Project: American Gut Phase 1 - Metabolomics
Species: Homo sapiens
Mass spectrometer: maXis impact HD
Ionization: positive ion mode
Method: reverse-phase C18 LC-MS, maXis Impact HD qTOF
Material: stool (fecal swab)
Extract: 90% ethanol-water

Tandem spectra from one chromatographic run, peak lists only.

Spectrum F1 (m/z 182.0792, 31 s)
84.946:8 95.049:14 97.969:18 103.036:9 111.969:12 112.993:7 113.959:8 119.048:9 120.052:6 123.039:14 135.053:6 136.073:100 139.017:5 139.958:10 141.955:13 147.041:5 148.044:6 154.051:9 159.959:12 160.970:5 163.144:8 164.050:11 165.051:60 173.980:7 177.020:10 182.080:95

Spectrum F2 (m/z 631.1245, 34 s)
149.018:12 155.032:6 175.021:100 176.027:6 193.020:15 202.040:10 203.036:6 238.057:9 275.041:7 298.996:6 307.082:6 313.044:12 324.099:8 327.048:37 328.056:10 350.022:10 356.086:7 358.996:13 362.913:11 385.115:8 408.870:6 414.878:6 421.031:6 424.955:11 434.996:10 436.029:8 454.388:8 466.952:7 479.054:8 497.015:8 510.576:10 580.165:9 601.104:8 602.007:12 629.209:10

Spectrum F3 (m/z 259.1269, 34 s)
83.057:7 84.078:24 112.968:5 126.070:6 127.034:7 137.057:7 146.091:10 149.103:4 150.055:6 168.103:10 170.082:8 195.113:19 201.988:6 213.121:81 214.122:14 215.971:5 222.960:5 243.113:5 259.128:100

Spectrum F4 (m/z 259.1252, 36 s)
81.067:6 84.079:67 85.082:8 86.055:7 86.093:7 104.106:8 110.035:5 114.054:6 118.088:6 146.091:9 147.078:8 153.038:7 168.100:12 170.080:8 177.100:10 195.111:11 198.153:5 202.983:9 213.084:5 213.120:85 214.074:8 214.123:12 215.064:6 215.125:6 230.031:12 240.081:7 250.000:10 257.265:6 259.126:100

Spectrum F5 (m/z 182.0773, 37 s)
103.038:8 119.047:7 123.042:26 136.074:94 137.079:9 147.040:6 147.061:5 159.966:9 165.053:100 166.052:11 182.079:60

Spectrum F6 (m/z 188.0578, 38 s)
74.952:35 84.958:29 90.946:28 97.992:32 114.969:80 116.067:29 117.934:37 118.083:28 118.965:20 126.044:41 140.997:42 159.964:46 162.006:25 162.028:25 163.938:100 163.959:29 164.982:30 169.020:27 170.016:30 170.074:28 184.946:28

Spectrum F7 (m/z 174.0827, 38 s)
86.062:63 101.058:95 114.086:79 116.964:56 118.069:49 119.982:53 144.960:44 146.033:74 147.034:58 154.960:46 156.096:51 156.110:100

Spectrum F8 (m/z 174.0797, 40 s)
87.044:12 92.947:11 97.063:16 100.068:14 109.025:18 113.061:22 113.105:18 114.053:16 114.101:15 125.067:14 128.069:19 133.049:18 150.011:18 151.936:16 155.970:33 156.064:26 156.089:12 174.079:100

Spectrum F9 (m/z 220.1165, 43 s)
118.057:4 128.070:6 136.062:19 148.060:26 157.973:5 161.095:5 162.073:6 173.129:6 174.144:4 193.028:7 209.037:4 220.115:100

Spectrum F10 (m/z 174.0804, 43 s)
88.076:13 118.921:10 139.036:6 140.068:9 143.072:9 150.013:9 163.026:7 174.081:100

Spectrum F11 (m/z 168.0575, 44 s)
84.957:27 89.057:7 107.068:9 125.985:6 132.087:11 133.045:7 133.090:10 143.991:7 146.039:8 151.010:12 151.093:100 157.017:6

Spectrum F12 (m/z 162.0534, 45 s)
79.051:9 107.080:5 114.987:5 116.046:16 129.065:5 134.065:7 144.044:4 144.068:13 144.098:6 145.027:6 145.077:6 152.988:10 162.054:100

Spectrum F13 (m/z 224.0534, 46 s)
116.048:6 134.059:4 162.054:100 163.056:12 165.048:6 206.045:4

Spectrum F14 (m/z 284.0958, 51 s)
89.057:14 115.035:12 121.063:8 121.096:9 141.162:7 152.055:100 153.038:16 156.078:10 174.002:8 182.899:6 224.084:6 244.854:8 255.096:8 284.099:7

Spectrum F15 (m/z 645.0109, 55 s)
235.041:13 290.941:11 291.978:16 292.997:11 296.899:17 303.732:31 355.910:11 384.035:15 422.977:13 429.158:20 438.131:11 513.515:16 547.007:12 559.814:12 569.047:16 618.470:18 645.017:100

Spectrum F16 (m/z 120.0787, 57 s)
78.985:4 91.054:5 93.069:11 96.994:5 103.054:10 120.078:100

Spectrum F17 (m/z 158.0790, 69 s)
84.043:4 106.989:23 111.044:5 112.072:13 113.077:4 116.975:12 122.946:7 124.971:7 125.002:13 130.042:4 131.048:4 132.951:5 133.977:8 135.032:5 139.004:5 143.009:5 158.078:100

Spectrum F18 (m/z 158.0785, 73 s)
84.043:7 98.946:6 106.989:17 108.960:6 112.074:7 125.000:6 146.955:7 151.977:4 158.078:100

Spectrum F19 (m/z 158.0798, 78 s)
84.042:12 97.991:5 106.991:6 112.071:7 113.959:9 116.966:6 125.000:7 134.987:4 135.944:8 158.079:100

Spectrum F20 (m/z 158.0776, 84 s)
84.052:7 84.960:5 98.058:7 106.987:7 112.113:6 124.997:10 128.951:12 130.047:5 134.011:6 142.984:12 143.013:5 154.994:9 158.080:100

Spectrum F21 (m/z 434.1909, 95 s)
80.948:55 113.112:36 127.086:100 150.989:50 186.120:48 200.946:55 201.061:41 229.045:43 230.043:39 247.132:50 252.019:39 264.116:41 306.128:43 319.125:29 332.209:36 350.216:30 350.897:39 360.189:39 375.221:80 378.171:30 405.282:70 416.252:30

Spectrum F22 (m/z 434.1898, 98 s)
89.059:10 127.086:8 144.117:7 147.982:5 154.073:9 159.059:5 170.108:7 201.063:7 207.061:7 215.086:6 227.103:10 239.180:6 251.857:6 257.196:6 259.099:6 299.070:4 306.136:5 307.064:7 333.901:4 335.899:5 342.244:8 375.163:7 389.072:9 417.859:6 434.190:100

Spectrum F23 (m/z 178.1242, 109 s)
91.050:5 119.045:14 130.998:7 136.930:18 145.940:7 155.961:6 159.947:7 160.947:11 178.121:100

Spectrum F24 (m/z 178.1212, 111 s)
84.957:7 87.042:7 114.967:8 119.044:21 150.020:7 165.004:8 166.942:8 167.022:6 178.122:100

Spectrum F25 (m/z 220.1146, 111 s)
90.052:33 91.057:7 95.047:4 98.022:4 116.029:11 124.057:5 124.069:9 130.082:5 152.964:5 156.096:7 161.041:4 185.093:5 188.093:8 195.015:6 202.070:5 202.108:39 203.177:5 220.116:100

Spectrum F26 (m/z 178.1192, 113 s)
91.051:9 100.082:7 117.068:7 119.048:21 136.064:5 148.976:8 154.936:4 158.976:5 178.118:100

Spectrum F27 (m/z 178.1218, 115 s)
84.075:4 91.053:4 107.023:6 119.045:24 120.056:4 158.036:10 167.024:5 174.052:5 178.121:100

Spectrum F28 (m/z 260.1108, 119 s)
85.061:11 98.056:4 99.039:7 101.055:5 101.072:8 114.056:6 121.063:4 130.047:13 141.051:5 142.048:4 143.115:13 155.001:7 165.016:6 168.106:14 169.012:8 171.025:5 172.986:5 179.001:7 192.023:4 195.024:7 203.130:11 209.029:4 214.106:100 215.116:11 233.033:4 243.098:5 251.057:7 260.111:44

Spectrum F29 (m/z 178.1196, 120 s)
84.959:4 103.922:5 119.047:20 130.022:3 178.121:100

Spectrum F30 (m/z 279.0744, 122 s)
85.026:9 100.986:6 130.053:14 132.064:6 135.081:10 136.073:10 138.021:7 144.064:6 145.018:24 163.024:29 177.018:5 181.034:15 189.011:8 189.045:15 190.102:6 193.091:10 201.025:7 202.925:6 207.052:34 209.101:6 215.052:5 215.093:6 222.120:6 225.068:7 227.059:6 233.065:42 234.072:5 235.140:6 244.045:6 249.033:6 249.060:10 251.076:100 252.050:6 277.103:6 279.075:59

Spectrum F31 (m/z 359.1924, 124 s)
119.050:5 130.048:8 139.073:8 160.074:6 167.041:5 167.072:5 171.035:6 173.077:5 178.081:6 200.090:7 200.128:5 214.088:7 218.098:5 222.089:7 225.113:7 227.110:4 227.180:5 241.043:5 252.121:5 253.129:9 281.110:4 281.157:4 286.018:6 286.095:5 307.862:6 319.029:6 324.043:5 340.187:5 341.174:16 346.264:6 349.018:8 357.055:6 359.194:100

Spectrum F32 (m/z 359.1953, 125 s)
83.047:6 129.089:5 147.067:5 172.951:8 174.111:4 178.085:6 181.051:6 184.071:5 185.174:8 196.088:5 197.083:5 201.045:7 201.083:6 203.064:4 211.078:5 215.132:5 216.161:6 218.943:4 225.094:4 227.118:6 235.123:6 239.034:7 243.142:4 253.126:14 263.117:5 265.032:5 265.185:7 277.094:5 278.117:4 279.083:5 281.148:4 283.149:5 295.142:4 323.178:11 341.175:4 359.195:100

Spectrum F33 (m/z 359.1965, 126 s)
116.071:5 124.076:6 124.112:7 125.057:6 142.080:7 152.137:6 171.125:4 172.071:5 173.008:8 177.169:13 182.088:5 189.037:6 195.120:4 200.123:5 212.109:11 213.097:5 214.849:6 215.080:5 225.081:7 237.099:7 243.750:4 245.141:5 245.929:5 253.123:5 278.102:5 286.143:7 303.056:5 303.180:4 323.174:10 327.956:10 340.244:5 341.177:8 343.140:6 349.874:9 357.176:16 359.195:100

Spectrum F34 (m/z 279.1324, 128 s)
77.003:7 81.033:8 82.062:7 96.042:7 116.068:66 116.840:6 119.047:7 130.085:6 135.882:5 136.074:100 139.038:11 146.996:10 147.040:8 174.061:7 176.052:10 176.983:5 189.102:11 190.028:7 190.075:7 191.066:9 212.988:10 217.099:13 225.074:6 230.115:6 234.106:7 236.121:8 239.099:5 240.130:7 257.945:8 259.104:19 262.109:11 263.062:6 277.076:7 277.127:19 279.130:53

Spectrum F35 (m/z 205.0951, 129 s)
116.009:5 118.064:19 130.060:4 132.079:5 135.943:4 143.070:7 144.078:10 146.027:5 146.058:27 147.063:7 159.089:6 187.116:4 188.069:100 189.075:7 205.096:19

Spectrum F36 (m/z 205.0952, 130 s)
118.064:5 132.078:5 144.077:6 146.058:31 159.087:5 188.068:100 189.073:6 205.096:10

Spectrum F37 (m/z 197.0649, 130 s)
80.058:4 89.056:3 110.024:3 121.072:4 125.105:3 125.989:4 126.969:3 131.076:4 133.083:3 140.044:36 141.039:6 147.107:3 151.035:2 161.037:4 164.049:3 173.104:5 174.974:3 179.049:3 182.040:3 195.073:5 197.063:100

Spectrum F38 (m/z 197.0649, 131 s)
74.974:3 89.054:4 97.063:2 105.021:5 111.054:5 120.965:3 129.018:2 137.057:4 140.042:28 154.108:4 155.944:3 158.056:7 179.043:4 179.074:5 193.006:4 197.064:100

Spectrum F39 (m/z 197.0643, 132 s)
111.053:3 124.074:4 130.087:4 134.054:3 134.087:3 140.016:3 140.041:20 141.050:3 147.115:4 151.014:5 153.099:2 154.086:7 156.964:3 164.018:6 168.086:3 169.013:4 174.972:8 175.993:4 176.036:5 177.065:3 178.083:4 197.065:100

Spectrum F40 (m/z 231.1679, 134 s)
86.095:100 116.068:11 117.074:6 118.084:18 132.103:5 133.030:5 139.073:8 147.071:6 157.085:8 157.105:5 159.152:7 169.132:8 170.069:5 185.163:20 197.075:6 212.907:4 217.101:4 229.156:7 231.169:78
